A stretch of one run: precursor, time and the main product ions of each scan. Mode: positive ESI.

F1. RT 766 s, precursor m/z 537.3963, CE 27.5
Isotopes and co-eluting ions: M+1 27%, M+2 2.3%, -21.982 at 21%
[537.396, 65] [299.306, 27] [282.280, 100] [281.296, 28] [96.965, 7] [71.086, 4]

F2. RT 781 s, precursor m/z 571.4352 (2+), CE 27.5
[974.961, 6] [717.104, 7] [684.354, 7] [543.727, 7] [515.455, 7] [513.095, 10] [371.228, 8] [343.132, 10] [255.579, 6] [228.543, 10] [177.112, 34] [164.921, 16] [149.118, 14] [135.117, 10] [134.090, 12] [133.086, 97] [124.081, 8] [117.091, 7] [96.965, 56] [89.060, 100] [87.045, 13] [85.102, 8]

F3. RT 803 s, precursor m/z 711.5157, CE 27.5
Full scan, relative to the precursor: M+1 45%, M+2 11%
[643.528, 100] [371.163, 4] [339.290, 4] [96.963, 4] [90.977, 15]

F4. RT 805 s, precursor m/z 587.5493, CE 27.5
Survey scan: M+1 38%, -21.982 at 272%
[587.648, 1] [587.626, 1] [587.550, 100] [587.473, 1] [587.453, 1]

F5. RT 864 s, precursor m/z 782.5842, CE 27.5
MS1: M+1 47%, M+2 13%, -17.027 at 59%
[321.050, 55] [279.003, 6] [260.993, 100] [83.050, 9]

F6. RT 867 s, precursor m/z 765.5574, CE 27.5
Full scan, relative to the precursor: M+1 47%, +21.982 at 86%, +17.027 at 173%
[321.050, 65] [279.003, 6] [260.993, 100] [83.050, 19]

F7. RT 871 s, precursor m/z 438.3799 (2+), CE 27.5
[243.942, 5] [239.149, 81] [227.201, 7] [226.952, 13] [216.923, 35] [195.123, 7] [177.112, 15] [158.965, 24] [151.097, 11] [149.118, 17] [149.024, 5] [133.086, 100] [107.967, 29] [107.071, 7] [98.920, 5] [96.963, 8] [90.977, 29] [89.060, 83] [85.102, 7] [80.949, 39] [71.086, 9] [66.291, 17]

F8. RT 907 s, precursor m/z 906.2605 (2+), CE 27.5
[606.554, 14] [605.549, 11] [576.507, 11] [429.090, 46] [419.087, 25] [418.996, 11] [415.128, 23] [415.037, 12] [373.081, 9] [359.029, 100] [355.070, 88] [341.109, 9] [299.062, 61] [285.010, 20] [281.142, 11] [239.095, 68] [225.043, 34] [221.085, 11] [209.103, 11] [167.056, 22] [149.045, 9] [135.117, 9]

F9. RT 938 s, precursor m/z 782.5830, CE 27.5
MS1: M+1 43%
[321.050, 53] [279.004, 5] [260.993, 100] [109.102, 4] [96.964, 6] [95.086, 4] [83.050, 8]

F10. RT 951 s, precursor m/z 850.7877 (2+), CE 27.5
[578.523, 71] [577.520, 100] [576.508, 9] [552.508, 32] [551.504, 55] [550.492, 12] [549.489, 15] [301.059, 12] [300.062, 9] [299.062, 10] [265.253, 10] [242.092, 9] [241.092, 29] [240.095, 20] [239.237, 9] [239.095, 34] [227.040, 15] [226.043, 12] [225.043, 20] [167.056, 16] [123.117, 7] [121.102, 8]

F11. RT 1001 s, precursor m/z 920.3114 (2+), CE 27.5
[639.496, 7] [638.484, 7] [637.481, 10] [602.523, 5] [369.122, 14] [359.119, 4] [355.070, 6] [341.109, 7] [319.225, 10] [317.209, 5] [313.114, 9] [299.062, 48] [295.104, 23] [285.101, 10] [281.142, 15] [239.095, 100] [227.022, 5] [225.043, 62] [221.085, 19] [209.103, 12] [167.056, 24] [149.045, 11]

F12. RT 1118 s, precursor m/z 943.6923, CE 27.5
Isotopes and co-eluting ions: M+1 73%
[875.711, 100] [621.486, 11] [599.504, 5] [597.486, 5] [595.471, 11] [593.455, 6] [573.489, 6] [90.092, 9]

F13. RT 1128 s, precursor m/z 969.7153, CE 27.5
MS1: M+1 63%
[901.727, 100] [623.502, 8] [621.486, 12] [619.470, 9] [601.519, 5] [599.504, 7] [597.489, 5] [90.092, 8]

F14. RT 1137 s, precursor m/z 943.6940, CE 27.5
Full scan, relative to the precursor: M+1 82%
[875.711, 100] [619.470, 10] [597.487, 15] [595.471, 9] [575.504, 6] [573.488, 4] [90.092, 9]

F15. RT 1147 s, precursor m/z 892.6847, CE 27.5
[824.683, 12] [619.530, 34] [601.520, 28] [593.514, 22] [577.520, 100] [575.504, 23] [339.290, 21] [337.274, 21] [313.274, 22] [265.253, 15] [135.116, 14] [123.116, 16] [121.100, 14] [111.116, 12] [109.100, 24] [97.100, 19] [95.088, 14] [95.085, 35] [83.088, 12] [83.085, 20] [81.072, 14] [81.069, 24]

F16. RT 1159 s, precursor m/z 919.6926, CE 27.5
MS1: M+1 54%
[851.711, 100] [597.486, 14] [575.504, 11] [569.455, 14] [547.473, 10] [90.092, 17]

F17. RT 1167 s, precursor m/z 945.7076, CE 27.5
[877.726, 100] [623.502, 11] [601.521, 6] [597.487, 10] [595.471, 13] [575.504, 7] [573.488, 7] [96.963, 5] [90.092, 37]

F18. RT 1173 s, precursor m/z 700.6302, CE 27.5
[203.074, 18] [161.027, 9] [143.016, 100] [115.076, 4] [115.022, 29] [107.017, 6] [96.965, 11] [89.006, 24] [73.029, 24] [57.071, 4] [55.019, 30]

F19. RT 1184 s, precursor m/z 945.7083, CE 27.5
[877.727, 100] [621.486, 9] [599.505, 6] [597.486, 16] [575.505, 10] [90.092, 30] [81.071, 4]

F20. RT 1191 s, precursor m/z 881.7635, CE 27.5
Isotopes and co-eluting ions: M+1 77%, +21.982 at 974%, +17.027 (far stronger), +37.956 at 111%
[881.756, 56] [599.505, 82] [543.478, 24] [525.468, 33] [339.290, 49] [289.253, 23] [265.253, 22] [261.222, 77] [163.148, 24] [149.133, 37] [135.117, 52] [123.117, 38] [121.102, 62] [109.102, 60] [107.086, 32] [97.102, 45] [95.086, 100] [93.071, 30] [83.086, 57] [81.071, 91] [69.071, 43] [67.055, 59]

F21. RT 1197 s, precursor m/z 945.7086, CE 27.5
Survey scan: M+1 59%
[877.727, 100] [621.486, 10] [599.503, 10] [597.486, 7] [595.470, 7] [575.504, 5] [90.092, 12]

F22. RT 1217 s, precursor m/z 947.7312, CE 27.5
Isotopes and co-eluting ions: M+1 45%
[879.742, 100] [625.517, 8] [603.536, 6] [597.486, 21] [575.504, 14] [90.092, 19]

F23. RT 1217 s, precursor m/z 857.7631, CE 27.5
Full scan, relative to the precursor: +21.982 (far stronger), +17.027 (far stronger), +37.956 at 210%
[603.535, 32] [575.504, 67] [339.290, 23] [265.253, 29] [247.242, 15] [237.221, 15] [149.133, 31] [137.133, 18] [135.117, 57] [123.117, 32] [121.102, 64] [111.117, 31] [109.102, 60] [107.086, 21] [97.102, 68] [95.086, 100] [93.070, 17] [83.086, 76] [81.071, 86] [71.086, 17] [69.071, 60] [67.055, 46]

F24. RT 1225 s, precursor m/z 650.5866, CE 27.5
[388.152, 24] [326.672, 24] [285.793, 22] [223.260, 23] [190.770, 22] [167.096, 23] [139.974, 26] [125.135, 21] [96.965, 100] [95.086, 36] [62.922, 18]

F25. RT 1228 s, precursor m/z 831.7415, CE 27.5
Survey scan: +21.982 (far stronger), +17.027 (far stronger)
[603.536, 18] [577.520, 20] [575.504, 30] [549.489, 55] [265.253, 24] [247.242, 14] [149.133, 22] [137.133, 17] [135.117, 38] [123.117, 36] [121.102, 44] [111.117, 27] [109.102, 62] [107.086, 14] [97.102, 59] [95.086, 100] [85.102, 32] [83.086, 68] [81.071, 81] [71.086, 52] [69.071, 53] [67.055, 43]

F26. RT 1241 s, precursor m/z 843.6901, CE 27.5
[834.406, 38] [754.782, 32] [570.772, 37] [487.866, 28] [464.931, 39] [435.088, 32] [376.807, 33] [129.103, 26] [125.112, 28] [96.965, 100] [95.086, 52] [83.086, 44] [81.071, 36] [76.025, 27] [71.086, 42] [71.030, 27]

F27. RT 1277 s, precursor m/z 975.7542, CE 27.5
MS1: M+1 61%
[907.774, 100] [625.518, 28] [603.536, 19] [100.864, 4] [90.092, 17]

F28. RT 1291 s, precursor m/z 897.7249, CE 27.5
[847.244, 35] [705.266, 31] [661.530, 36] [568.521, 35] [490.950, 30] [455.114, 30] [277.216, 41] [236.980, 30] [214.929, 29] [203.181, 39] [163.149, 35] [121.102, 62] [109.102, 61] [96.965, 84] [95.086, 61] [93.070, 37] [85.102, 30] [83.086, 56] [81.071, 100] [71.086, 54] [69.071, 43] [67.055, 46]

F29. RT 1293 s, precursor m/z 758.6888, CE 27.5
[408.140, 30] [391.826, 29] [341.110, 35] [299.063, 44] [114.839, 29] [112.056, 33] [96.964, 100]

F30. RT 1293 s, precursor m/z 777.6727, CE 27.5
[704.645, 40] [565.316, 53] [485.911, 41] [392.147, 42] [391.062, 38] [387.333, 40] [259.083, 38] [122.120, 35] [114.028, 34] [96.964, 100] [67.970, 33] [61.062, 35]

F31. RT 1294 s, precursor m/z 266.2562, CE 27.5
[266.257, 12] [208.924, 10] [203.178, 10] [96.965, 24] [65.903, 100]

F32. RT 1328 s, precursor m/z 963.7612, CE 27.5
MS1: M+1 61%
[895.774, 100] [625.517, 8] [613.518, 14] [603.536, 5] [591.536, 11] [90.092, 9]

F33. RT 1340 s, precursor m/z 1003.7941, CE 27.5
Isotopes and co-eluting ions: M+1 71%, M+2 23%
[935.805, 100] [653.549, 18] [631.567, 11] [625.518, 12] [603.536, 7] [103.978, 5] [90.091, 9]

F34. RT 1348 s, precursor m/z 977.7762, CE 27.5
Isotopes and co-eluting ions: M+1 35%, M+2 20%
[909.789, 100] [653.549, 9] [631.567, 6] [627.533, 9] [605.551, 6] [599.502, 9] [577.520, 6] [101.088, 4] [90.092, 10]

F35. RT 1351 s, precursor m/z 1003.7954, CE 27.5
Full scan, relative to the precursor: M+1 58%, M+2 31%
[935.805, 100] [653.549, 16] [631.567, 10] [625.518, 11] [603.536, 7] [90.092, 8]

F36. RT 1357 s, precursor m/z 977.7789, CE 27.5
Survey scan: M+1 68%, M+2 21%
[909.790, 100] [627.533, 16] [625.517, 10] [605.551, 12] [603.536, 6] [101.088, 4] [90.092, 15]

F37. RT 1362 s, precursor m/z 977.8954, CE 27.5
[909.790, 100] [627.533, 17] [625.517, 11] [605.551, 12] [603.536, 7] [101.088, 4] [90.092, 14]

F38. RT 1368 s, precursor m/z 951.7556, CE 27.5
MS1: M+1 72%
[883.774, 100] [627.534, 10] [605.552, 8] [601.518, 7] [599.502, 11] [579.536, 6] [577.520, 8] [90.092, 12]

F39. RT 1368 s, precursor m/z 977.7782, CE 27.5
[909.790, 100] [627.534, 16] [625.518, 11] [605.551, 13] [603.536, 7] [90.092, 12]

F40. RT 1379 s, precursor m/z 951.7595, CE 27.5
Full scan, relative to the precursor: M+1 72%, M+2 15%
[883.774, 100] [627.533, 9] [605.551, 8] [601.517, 7] [599.502, 11] [579.536, 6] [577.520, 8] [90.091, 8]

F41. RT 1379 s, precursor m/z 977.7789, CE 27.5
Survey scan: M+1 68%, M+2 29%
[909.789, 100] [627.533, 10] [625.517, 14] [605.551, 8] [603.536, 8] [90.092, 10]

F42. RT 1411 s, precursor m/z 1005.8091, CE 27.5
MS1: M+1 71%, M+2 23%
[937.821, 100] [655.565, 8] [653.549, 7] [633.582, 6] [631.567, 4] [627.533, 8] [605.551, 5] [90.092, 14]

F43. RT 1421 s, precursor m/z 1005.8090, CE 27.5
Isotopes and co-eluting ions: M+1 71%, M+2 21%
[937.821, 100] [655.565, 13] [633.582, 10] [625.518, 8] [603.536, 5] [90.091, 11]

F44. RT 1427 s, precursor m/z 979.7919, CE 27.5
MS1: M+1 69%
[911.806, 100] [629.549, 6] [627.533, 15] [607.567, 5] [605.551, 9] [90.092, 14]

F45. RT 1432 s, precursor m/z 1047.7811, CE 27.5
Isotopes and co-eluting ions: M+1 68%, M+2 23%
[911.805, 100] [629.549, 6] [627.533, 18] [607.567, 5] [605.552, 13]

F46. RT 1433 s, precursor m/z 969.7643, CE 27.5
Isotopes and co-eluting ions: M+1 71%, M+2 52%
[911.805, 57] [627.533, 9] [605.552, 6] [97.102, 4] [95.086, 4] [80.949, 100]

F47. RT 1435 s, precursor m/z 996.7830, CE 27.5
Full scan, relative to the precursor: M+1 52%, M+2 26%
[938.823, 4] [911.805, 100] [629.549, 6] [627.534, 17] [607.567, 6] [605.551, 10] [107.967, 19] [95.086, 5] [80.949, 8]

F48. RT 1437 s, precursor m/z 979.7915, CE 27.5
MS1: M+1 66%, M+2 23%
[911.805, 100] [629.549, 7] [627.533, 17] [607.567, 5] [605.551, 12] [90.092, 14]

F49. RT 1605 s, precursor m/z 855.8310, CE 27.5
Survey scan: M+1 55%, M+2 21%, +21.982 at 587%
[159.042, 32] [98.985, 100]

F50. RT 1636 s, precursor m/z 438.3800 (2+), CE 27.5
[243.942, 5] [239.149, 74] [227.200, 4] [226.952, 10] [216.923, 28] [195.123, 9] [177.112, 19] [175.955, 6] [158.964, 16] [151.097, 9] [149.118, 15] [133.086, 100] [107.967, 22] [107.071, 4] [90.977, 22] [89.060, 78] [85.102, 5] [80.949, 32] [71.086, 6] [66.114, 13]

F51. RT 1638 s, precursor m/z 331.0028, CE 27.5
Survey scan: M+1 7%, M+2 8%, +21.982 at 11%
[176.989, 8] [174.993, 4] [159.042, 28] [98.985, 100] [80.949, 5]

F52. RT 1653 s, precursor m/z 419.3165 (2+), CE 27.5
[402.221, 6] [330.163, 4] [209.081, 10] [202.116, 32] [201.112, 27] [191.071, 7] [184.105, 6] [183.102, 6] [167.034, 7] [149.060, 8] [149.024, 48] [147.065, 8] [130.058, 5] [129.055, 13] [111.045, 4] [107.050, 56] [96.963, 7] [85.102, 49] [80.949, 9] [71.086, 100]

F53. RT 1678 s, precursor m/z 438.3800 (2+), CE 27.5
[243.942, 7] [239.149, 83] [226.952, 10] [216.923, 31] [195.123, 8] [177.112, 18] [175.955, 4] [158.965, 17] [151.097, 11] [149.118, 13] [133.086, 100] [107.967, 22] [107.071, 7] [96.964, 18] [90.977, 25] [89.060, 80] [80.949, 35] [71.086, 6] [62.983, 4]

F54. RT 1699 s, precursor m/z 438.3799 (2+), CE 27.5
[243.942, 6] [239.149, 81] [234.895, 4] [227.201, 6] [226.952, 9] [216.923, 25] [195.123, 11] [177.112, 22] [175.955, 7] [158.964, 20] [151.097, 11] [149.118, 13] [133.086, 100] [107.967, 16] [107.071, 7] [96.965, 7] [90.977, 30] [89.060, 88] [85.102, 6] [80.949, 37] [71.086, 6] [66.289, 12]

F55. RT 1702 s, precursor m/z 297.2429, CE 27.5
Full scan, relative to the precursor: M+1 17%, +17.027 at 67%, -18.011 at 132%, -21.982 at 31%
[297.241, 60] [279.233, 84] [261.221, 34] [183.138, 32] [170.962, 35] [161.019, 27] [141.128, 33] [135.117, 39] [123.117, 32] [121.102, 64] [109.102, 62] [107.086, 58] [97.102, 34] [95.086, 100] [93.070, 50] [85.102, 28] [83.086, 50] [81.071, 93] [71.086, 66] [69.071, 41] [67.055, 43] [57.071, 62]

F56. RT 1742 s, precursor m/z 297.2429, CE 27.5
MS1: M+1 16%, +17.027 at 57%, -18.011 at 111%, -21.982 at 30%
[297.241, 53] [279.232, 65] [261.222, 23] [183.139, 25] [170.963, 25] [161.019, 45] [151.149, 22] [149.133, 22] [135.117, 42] [133.102, 25] [123.117, 36] [121.102, 73] [109.102, 57] [107.086, 38] [97.102, 27] [95.086, 100] [83.086, 30] [81.071, 80] [71.086, 43] [69.071, 37] [67.055, 38] [57.071, 48]

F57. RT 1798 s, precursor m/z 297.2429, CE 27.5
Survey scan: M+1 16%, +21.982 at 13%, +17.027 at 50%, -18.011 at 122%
[297.241, 77] [279.232, 71] [261.222, 37] [183.139, 31] [170.962, 30] [161.019, 34] [149.096, 21] [141.128, 22] [135.117, 45] [123.117, 33] [121.102, 70] [109.102, 70] [107.086, 32] [97.102, 29] [95.086, 100] [93.071, 32] [83.086, 45] [81.071, 87] [71.086, 72] [69.071, 42] [67.055, 48] [57.071, 76]

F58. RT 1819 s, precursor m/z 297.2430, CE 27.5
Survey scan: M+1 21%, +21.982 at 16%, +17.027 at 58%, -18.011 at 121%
[297.241, 76] [279.232, 80] [261.222, 42] [183.139, 31] [170.962, 28] [161.019, 35] [141.128, 25] [135.117, 40] [123.117, 33] [121.102, 54] [109.102, 49] [107.086, 34] [99.081, 24] [97.102, 28] [95.086, 100] [93.070, 28] [83.086, 33] [81.071, 77] [71.086, 51] [69.071, 25] [67.055, 40] [57.071, 63]

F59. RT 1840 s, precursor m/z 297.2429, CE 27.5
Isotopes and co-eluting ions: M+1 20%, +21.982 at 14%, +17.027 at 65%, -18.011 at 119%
[297.241, 60] [279.232, 73] [261.221, 41] [183.138, 37] [161.019, 31] [155.143, 22] [141.128, 23] [135.117, 39] [135.081, 22] [123.117, 32] [121.102, 55] [109.102, 57] [107.086, 40] [97.102, 28] [95.086, 100] [93.070, 29] [83.086, 42] [81.071, 83] [71.086, 49] [69.071, 47] [67.055, 33] [57.071, 53]

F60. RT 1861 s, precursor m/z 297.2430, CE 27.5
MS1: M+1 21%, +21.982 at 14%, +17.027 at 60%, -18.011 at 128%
[297.241, 53] [279.232, 64] [261.222, 33] [183.138, 22] [161.019, 41] [149.096, 22] [141.128, 22] [137.133, 24] [135.117, 33] [123.117, 26] [121.102, 64] [109.102, 45] [107.086, 25] [97.102, 24] [95.086, 100] [93.070, 33] [83.086, 44] [81.071, 90] [71.086, 49] [69.071, 28] [67.055, 47] [57.071, 46]

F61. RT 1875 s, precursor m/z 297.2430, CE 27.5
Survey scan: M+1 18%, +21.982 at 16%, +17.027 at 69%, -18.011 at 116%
[297.240, 73] [279.232, 81] [261.222, 46] [243.212, 24] [183.138, 36] [161.019, 35] [135.117, 41] [123.117, 33] [121.102, 72] [109.102, 62] [107.086, 38] [97.102, 34] [96.964, 48] [95.086, 100] [93.070, 31] [83.086, 37] [81.071, 77] [79.055, 25] [71.086, 82] [69.071, 52] [67.055, 43] [57.071, 60]

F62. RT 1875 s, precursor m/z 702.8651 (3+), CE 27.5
[362.927, 13] [294.940, 6] [226.952, 100] [158.964, 13]

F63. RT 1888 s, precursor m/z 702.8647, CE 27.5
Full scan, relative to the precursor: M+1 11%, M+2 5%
[362.927, 5] [226.952, 100] [158.964, 26] [133.086, 5] [90.977, 14] [89.060, 5]

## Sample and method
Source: Homo sapiens
Mass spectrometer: Thermo Q Exactive Orbitrap
Study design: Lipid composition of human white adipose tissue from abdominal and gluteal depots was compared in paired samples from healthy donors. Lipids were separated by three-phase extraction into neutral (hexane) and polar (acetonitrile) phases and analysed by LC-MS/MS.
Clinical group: healthy
Material: adipose tissue
Extract: hexane phase (neutral lipids)
Run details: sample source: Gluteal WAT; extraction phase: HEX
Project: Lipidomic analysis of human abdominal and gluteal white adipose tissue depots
